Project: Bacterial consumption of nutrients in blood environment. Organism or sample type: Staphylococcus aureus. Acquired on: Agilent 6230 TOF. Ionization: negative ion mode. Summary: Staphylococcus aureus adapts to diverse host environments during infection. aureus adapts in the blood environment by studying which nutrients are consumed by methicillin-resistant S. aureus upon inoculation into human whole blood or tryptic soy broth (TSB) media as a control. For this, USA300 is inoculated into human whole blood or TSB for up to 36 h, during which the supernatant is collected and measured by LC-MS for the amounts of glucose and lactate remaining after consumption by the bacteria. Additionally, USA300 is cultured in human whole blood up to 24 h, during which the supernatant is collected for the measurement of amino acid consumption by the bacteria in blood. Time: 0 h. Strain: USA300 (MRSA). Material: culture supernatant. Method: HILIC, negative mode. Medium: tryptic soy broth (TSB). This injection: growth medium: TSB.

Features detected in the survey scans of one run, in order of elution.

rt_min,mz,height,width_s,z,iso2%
12.69,660.807,3.8e4,5,2,-
12.69,671.798,2.5e4,5,2,-
12.69,589.278,1.6e4,3,2,-
12.69,1179.564,1.1e4,4,-,-
12.69,693.781,9.2e3,5,2,-
12.69,600.269,6.6e3,4,-,-
12.74,801.409,5.6e4,4,1,-
12.74,291.120,4.6e4,4,-,-
12.74,444.209,2.7e4,5,1,-
12.74,823.392,2.7e4,4,-,-
12.74,892.397,2.6e4,4,1,-
12.74,581.304,1.8e4,4,1,16
12.74,799.377,1.3e4,5,-,-
12.74,345.151,1.1e4,4,-,-
12.74,783.380,9.4e3,4,-,-
12.74,845.375,8.1e3,4,-,-
12.75,515.318,5.5e4,5,1,-
12.75,520.254,4.9e4,5,1,12
12.75,629.361,4.5e4,4,-,-
12.75,674.322,1.9e4,5,1,-
12.75,350.143,1.3e4,4,-,-
12.75,340.115,1.3e4,6,-,-
12.75,542.241,1.1e4,5,-,-
12.75,557.293,1.0e4,5,-,-
12.75,883.410,6.9e3,5,-,-
12.77,418.132,2.3e4,4,-,-
12.77,473.307,2.0e4,4,-,-
12.77,586.390,2.0e4,5,-,-
12.77,383.204,1.7e4,4,-,-
12.77,435.244,1.6e4,4,1,-
12.77,1158.093,1.5e4,25,1,15
12.77,525.277,1.0e4,5,-,-
12.77,537.300,9.2e3,4,-,-
12.77,884.453,8.5e3,7,1,-
12.77,639.298,7.6e3,7,-,-
12.79,431.217,5.1e4,5,1,35
12.79,530.295,3.5e4,3,-,-
12.79,381.223,2.7e4,5,-,-
12.79,273.192,2.4e4,5,-,-
12.79,475.286,2.1e4,4,1,-
12.79,511.276,1.8e4,5,-,-
12.79,422.252,1.7e4,4,-,-
12.79,417.199,1.7e4,5,-,-
12.79,375.064,1.2e4,25,-,-
12.79,419.187,1.1e4,5,-,-
12.79,369.189,9.0e3,4,-,-
12.79,374.240,8.5e3,4,-,-
12.79,479.272,7.8e3,4,-,-
12.79,633.339,6.3e3,5,-,-
12.80,410.216,4.5e4,4,1,14
12.80,446.192,2.5e4,4,1,39
12.80,309.169,2.4e4,5,-,-
12.80,154.972,1.8e4,29,-,-
12.80,204.969,1.7e4,34,-,-
12.80,579.323,1.6e4,5,1,-
12.80,606.288,1.5e4,5,-,-
12.80,628.270,1.3e4,3,-,-
12.80,311.167,9.4e3,4,-,-
12.80,408.235,7.4e3,5,-,-
12.80,380.206,7.3e3,4,-,-
12.80,366.191,7.2e3,4,-,-
12.80,389.170,7.0e3,5,-,-
12.80,772.402,6.4e3,6,-,-
12.80,153.973,6.3e3,67,-,-
12.82,550.255,1.5e4,5,-,-
12.84,170.833,3.3e4,10,-,-
12.84,172.830,2.7e4,9,-,-
12.84,168.835,2.2e4,10,-,-
12.84,528.270,1.4e4,7,-,-
12.84,174.828,1.4e4,11,-,-
12.84,581.290,9.2e3,6,-,-
12.84,572.317,6.4e3,6,-,-
12.85,805.430,2.3e4,5,1,-
12.85,501.258,7.5e3,6,-,-
12.85,677.370,6.6e3,6,-,-
12.87,758.439,7.1e3,5,-,-
12.89,574.190,2.0e4,5,1,34
12.89,754.329,1.1e4,4,1,-
12.89,705.233,8.2e3,5,-,-
12.89,584.221,6.7e3,4,-,-
12.94,757.457,8.0e3,4,-,-
12.95,399.237,8.5e3,5,-,-
12.98,485.226,1.6e4,5,1,-
12.98,838.453,1.1e4,5,2,-
12.98,663.266,8.5e3,5,1,-
13.00,1011.507,2.1e4,6,1,27
13.00,1033.491,1.6e4,6,-,-
13.05,781.423,1.7e4,6,1,41
13.05,745.446,7.4e3,4,-,-
13.07,90.136,1.3e4,19,-,-
13.07,232.943,7.1e3,12,-,-
13.10,230.954,5.5e4,34,1,-
13.10,757.446,4.0e4,6,1,13
13.10,885.503,8.5e3,5,1,-
13.10,207.975,6.4e3,19,-,-
13.12,90.131,1.2e4,19,-,-
13.15,196.943,2.8e4,41,-,-
13.15,168.948,1.6e4,41,-,-
13.15,622.285,9.9e3,5,1,-
13.18,152.979,7.3e3,45,-,-
13.20,324.941,2.4e4,44,1,-
13.20,258.953,2.3e4,35,1,-
13.20,212.963,1.7e4,43,-,-
13.20,198.944,1.0e4,10,-,-
13.20,222.983,8.7e3,42,-,-
13.20,407.168,6.5e3,61,1,-
13.23,90.136,1.3e4,6,-,-
13.23,359.104,7.4e3,10,-,-
13.23,254.969,7.0e3,10,-,-
13.25,290.941,4.7e4,157,1,14
13.25,214.960,1.3e4,41,-,-
13.25,136.888,1.3e4,43,-,-
13.27,298.924,7.2e3,15,-,-
13.28,308.938,1.7e4,151,-,-
13.28,357.035,1.2e4,85,-,-
13.28,272.965,7.3e3,85,-,-
13.28,252.989,6.4e3,30,-,-
13.30,134.890,3.4e4,162,-,-
13.30,198.945,1.0e4,43,-,-
13.32,222.905,6.5e3,21,-,-
13.33,374.922,1.7e4,151,-,-
13.33,264.937,1.3e4,159,-,-
13.33,1021.652,8.6e3,7,-,-
13.35,246.926,2.9e4,37,-,-
13.35,248.039,6.6e3,23,-,-
13.37,228.971,3.9e4,16,-,-
13.38,136.883,1.2e4,6,-,-
13.40,246.959,2.2e4,28,-,-
13.40,265.851,1.1e4,155,-,-
13.40,985.461,8.4e3,15,2,-
13.43,236.961,1.2e4,32,-,-
13.45,298.919,7.6e3,11,-,-
13.47,90.135,1.2e4,18,-,-
13.47,186.917,6.7e3,35,-,-
13.48,1050.983,9.1e3,16,2,-
13.55,267.848,7.0e3,157,-,-
13.58,222.903,6.4e3,8,-,-
13.60,174.978,9.3e3,37,-,-
13.63,298.911,6.9e3,11,-,-
13.67,144.922,3.7e4,157,-,-
13.67,236.965,9.9e3,10,-,-
13.67,215.870,8.8e3,154,-,-
13.68,222.900,6.7e3,22,-,-
13.72,296.909,1.4e4,7,-,-
13.72,153.868,1.2e4,140,-,-
13.72,136.888,1.0e4,116,-,-
13.73,112.937,1.7e4,13,-,-
13.73,253.828,7.7e3,37,-,-
13.73,287.950,6.2e3,17,-,-
13.75,414.983,7.2e3,49,-,-
13.77,280.937,1.4e4,156,-,-
13.80,256.821,9.1e3,140,-,-
13.80,239.827,6.7e3,18,-,-
13.80,222.894,6.6e3,12,-,-
13.82,174.982,8.5e3,7,-,-
13.82,298.911,6.6e3,8,-,-
13.87,199.804,1.8e4,141,-,-
13.87,246.929,1.7e4,56,-,-
13.88,137.005,6.2e3,30,-,-
13.88,258.954,6.2e3,56,-,-
13.93,222.899,7.0e3,12,-,-
13.95,236.965,1.0e4,68,-,-
13.97,90.134,1.2e4,10,-,-
13.98,288.946,7.6e3,13,-,-
14.00,210.962,2.5e4,69,-,-
14.02,154.899,7.6e3,18,-,-
14.05,174.978,8.1e3,9,-,-
14.10,286.864,7.1e3,52,-,-
14.12,116.928,1.2e4,146,-,-
14.18,278.829,7.7e3,60,-,-
14.20,210.961,2.5e4,16,-,-
14.20,111.870,9.7e3,12,-,-
14.20,212.962,7.2e3,9,-,-
14.22,155.866,8.1e3,144,-,-
14.23,235.033,6.5e3,31,-,-
14.25,357.025,8.5e3,17,-,-
14.30,1021.633,9.1e3,14,-,-
14.32,208.933,4.1e4,8,-,-
14.32,298.906,6.8e3,32,-,-
14.37,270.954,1.0e4,78,-,-
14.37,163.896,1.0e4,156,-,-
14.40,90.135,1.3e4,8,-,-
14.40,197.024,9.4e3,278,-,-
14.43,228.978,2.8e4,22,-,-
14.48,210.968,2.6e4,5,-,-
14.50,174.980,9.1e3,31,-,-
14.50,156.014,6.6e3,227,-,-
14.55,154.899,7.3e3,18,-,-
14.57,252.984,8.2e3,68,-,-
14.62,357.021,8.2e3,8,-,-
14.68,164.937,1.3e4,6,-,-
14.68,154.896,7.7e3,23,-,-
14.70,210.960,2.7e4,25,-,-
14.72,174.979,8.6e3,6,-,-
14.73,169.833,1.5e4,118,-,-
14.75,218.960,1.1e4,120,-,-
14.75,1037.996,8.6e3,207,-,-
14.75,176.826,7.4e3,120,-,-
14.80,208.932,4.2e4,12,-,-
14.80,135.970,3.5e4,149,-,-
14.85,174.976,7.9e3,21,-,-
14.92,270.953,9.8e3,34,-,-
14.92,174.981,7.6e3,10,-,-
14.92,137.005,7.0e3,58,-,-
14.93,288.946,1.1e4,79,-,-
14.93,236.963,9.5e3,8,-,-
15.10,357.021,6.9e3,9,-,-
15.13,210.960,2.7e4,16,-,-
15.18,357.013,7.6e3,17,-,-
15.22,208.932,4.6e4,29,-,-
15.30,228.977,2.1e4,15,-,-
15.30,212.963,6.7e3,67,-,-
15.35,136.862,1.1e4,116,-,-
15.35,167.835,1.1e4,119,-,-
15.37,161.843,1.3e4,121,-,-
15.38,170.832,5.5e4,119,-,-
15.38,315.833,1.6e4,121,-,-
15.38,258.818,9.6e3,138,-,-
15.38,269.130,8.6e3,78,-,-
15.38,253.828,7.1e3,38,-,-
15.40,238.858,1.9e4,127,-,-
15.40,175.980,1.7e4,138,-,-
15.40,90.132,1.2e4,9,-,-
15.40,171.831,1.2e4,120,-,-
15.40,241.824,7.0e3,145,-,-
15.42,259.815,3.3e4,140,-,-
15.42,187.860,2.4e4,113,-,-
15.42,298.904,7.9e3,38,-,-
15.42,213.879,6.5e3,120,-,-
15.43,168.835,3.9e4,117,-,-
15.43,197.807,3.8e4,139,-,-
15.43,189.857,1.5e4,112,-,-
15.43,296.907,1.4e4,126,-,-
15.43,240.855,1.3e4,120,-,-
15.43,340.926,7.0e3,141,-,-
15.45,172.830,4.7e4,117,-,-
15.45,195.810,3.1e4,140,-,-
15.45,158.845,2.7e4,139,-,-
15.45,358.926,1.6e4,140,1,-
15.45,166.832,1.5e4,127,-,-
15.45,330.920,1.3e4,129,-,-
15.45,317.830,1.2e4,125,-,-
15.45,299.837,6.3e3,96,-,-
15.47,246.927,1.4e4,158,-,-
15.47,111.865,1.0e4,11,-,-
15.47,252.982,7.1e3,25,-,-
15.50,174.827,2.3e4,119,-,-
15.52,1021.640,8.9e3,15,-,-
15.55,257.954,6.4e3,22,-,-
15.58,111.862,9.8e3,10,-,-
15.60,296.974,7.7e3,74,-,-
15.62,103.974,1.1e4,31,-,-
15.62,374.068,8.1e3,20,-,-
15.63,249.963,2.3e4,16,1,-
15.63,90.133,1.4e4,8,-,-
15.63,286.026,8.0e3,17,-,-
15.63,174.959,6.3e3,5,-,-
15.65,129.975,2.8e4,14,-,-
15.65,153.973,9.9e3,29,-,-
15.65,154.898,7.8e3,12,-,-
15.65,137.005,6.7e3,9,-,-
15.67,198.962,6.7e3,15,-,-
15.70,164.941,1.6e4,34,-,-
15.73,298.898,7.2e3,33,-,-
15.75,1021.615,8.9e3,8,-,-
15.77,168.949,7.1e3,36,-,-
15.78,235.032,7.8e3,234,-,-
15.80,296.900,1.1e4,14,-,-
15.80,192.938,7.5e3,11,-,-
15.82,236.964,1.2e4,50,-,-
15.85,134.889,1.2e4,15,-,-
15.87,236.960,1.1e4,11,-,-
15.93,357.022,8.6e3,36,-,-
15.93,315.833,7.8e3,81,-,-
15.95,222.886,6.5e3,29,-,-
15.98,111.869,1.0e4,25,-,-
15.98,270.800,6.2e3,20,-,-
16.00,164.940,1.4e4,20,-,-
16.02,314.923,6.3e3,84,-,-
16.03,1035.817,6.9e3,8,-,-
16.07,209.971,2.5e4,164,-,-
16.08,154.894,8.1e3,15,-,-
16.12,237.955,7.6e3,23,-,-
16.18,296.905,1.1e4,30,-,-
16.20,1021.631,8.9e3,29,-,-
16.30,164.936,1.2e4,21,-,-
16.32,90.137,1.3e4,12,-,-
16.40,209.969,2.3e4,7,-,-
16.42,357.015,8.2e3,74,-,-
16.47,209.970,2.6e4,28,-,-
16.52,296.903,1.1e4,44,-,-
16.52,348.923,6.2e3,16,-,-
16.57,237.954,8.0e3,59,-,-
16.58,222.881,6.8e3,41,-,-
16.60,230.952,6.5e3,53,-,-
16.65,1035.797,7.5e3,7,-,-
16.67,154.890,9.8e3,32,-,-
16.70,1021.623,8.4e3,11,-,-
16.80,239.829,7.6e3,93,-,-
16.90,211.930,6.3e3,114,-,-
17.01,209.971,2.6e4,69,-,-
17.03,266.804,7.3e3,174,-,-
17.16,90.136,1.3e4,8,-,-
17.18,137.007,7.1e3,115,-,-
17.30,357.010,8.4e3,38,-,-
17.35,192.940,8.5e3,151,-,-
17.36,1021.657,9.0e3,10,-,-
17.36,239.830,7.7e3,47,-,-
17.38,357.016,7.2e3,9,-,-
17.41,1022.802,6.6e3,14,-,-
17.46,1035.828,7.7e3,12,-,-
17.50,209.932,1.3e4,13,-,-
17.55,137.009,6.5e3,19,-,-
17.56,154.888,9.6e3,26,-,-
17.58,296.902,9.4e3,93,-,-
17.65,90.138,1.3e4,9,-,-
17.71,1021.654,8.8e3,11,-,-
17.80,365.032,6.8e3,156,-,-
17.81,246.926,7.2e3,72,-,-
17.83,209.932,1.1e4,9,-,-
17.85,222.876,6.7e3,39,-,-
17.90,212.842,6.2e3,35,-,-
17.91,1021.618,8.3e3,6,-,-
17.93,154.890,8.4e3,19,-,-
18.13,239.829,6.7e3,17,-,-
18.15,209.968,2.5e4,28,-,-
18.35,222.874,6.8e3,21,-,-
18.38,1021.644,9.0e3,6,-,-
18.38,357.009,8.7e3,86,-,-
18.41,172.862,1.3e4,372,-,-
18.46,209.968,2.4e4,4,-,-
18.46,90.133,1.2e4,9,-,-
18.46,239.833,6.2e3,8,-,-
18.53,137.008,6.6e3,155,-,-
18.55,1021.633,9.0e3,8,-,-
18.60,272.954,7.0e3,132,-,-
18.61,90.135,1.3e4,6,-,-
18.61,154.886,9.6e3,73,-,-
18.61,240.955,8.5e3,39,-,-
18.68,296.902,8.3e3,15,-,-
18.78,209.968,2.4e4,20,-,-
18.81,239.830,7.6e3,27,-,-
18.85,192.938,8.2e3,11,-,-
18.90,90.136,1.2e4,9,-,-
19.01,209.932,1.2e4,22,-,-
19.01,296.903,9.0e3,31,-,-
19.10,154.889,7.9e3,10,-,-
19.10,1022.788,6.8e3,20,-,-
19.11,246.925,6.5e3,17,-,-
19.13,90.136,1.3e4,9,-,-
19.18,289.947,6.2e3,106,-,-
19.20,154.885,8.6e3,29,-,-
19.20,1037.998,8.0e3,188,-,-
19.21,111.867,9.8e3,18,-,-
19.21,197.026,6.2e3,138,-,-
19.23,240.952,8.3e3,13,-,-
19.25,239.829,7.2e3,21,-,-
19.33,240.954,6.9e3,32,-,-
19.36,90.134,1.3e4,7,-,-
19.36,280.830,6.9e3,135,-,-
19.38,212.842,7.6e3,101,-,-
19.41,1021.631,8.6e3,13,-,-
19.45,63.984,8.8e3,9,-,-
19.45,348.928,6.7e3,156,-,-
19.46,209.971,2.5e4,55,-,-
19.50,209.933,1.4e4,23,-,-
19.53,222.874,6.5e3,66,-,-
19.61,1037.994,8.5e3,26,-,-
19.61,348.926,6.4e3,14,-,-
19.68,154.886,9.7e3,81,-,-
19.70,90.137,1.3e4,10,-,-
19.85,239.829,7.2e3,37,-,-
19.88,296.901,8.1e3,23,-,-
19.90,209.967,2.5e4,21,-,-
19.91,111.862,1.0e4,5,-,-
19.93,1021.659,8.8e3,12,-,-
20.05,90.138,1.2e4,6,-,-
20.05,197.027,6.5e3,25,-,-
20.08,90.129,1.2e4,9,-,-
20.08,240.950,6.4e3,7,-,-
20.10,246.926,6.6e3,95,-,-
20.15,366.920,7.2e3,70,-,-
20.15,1022.792,6.9e3,26,-,-
20.16,280.831,6.5e3,46,-,-
20.18,357.006,8.9e3,158,-,-
20.20,1037.996,7.9e3,43,-,-
20.25,212.842,6.6e3,33,-,-
20.30,209.967,2.6e4,6,-,-
20.31,240.952,6.9e3,18,-,-
20.35,1021.640,9.0e3,15,-,-
20.36,90.134,1.3e4,29,-,-
20.36,235.032,6.6e3,135,-,-
20.40,1035.804,8.0e3,14,-,-
20.41,192.940,1.0e4,121,-,-
20.46,197.026,6.7e3,83,-,-
20.53,209.971,2.6e4,54,-,-
20.56,1022.790,7.3e3,6,-,-
20.56,222.873,6.7e3,69,-,-
20.60,164.920,7.8e3,5,-,-
20.65,212.841,6.6e3,34,-,-
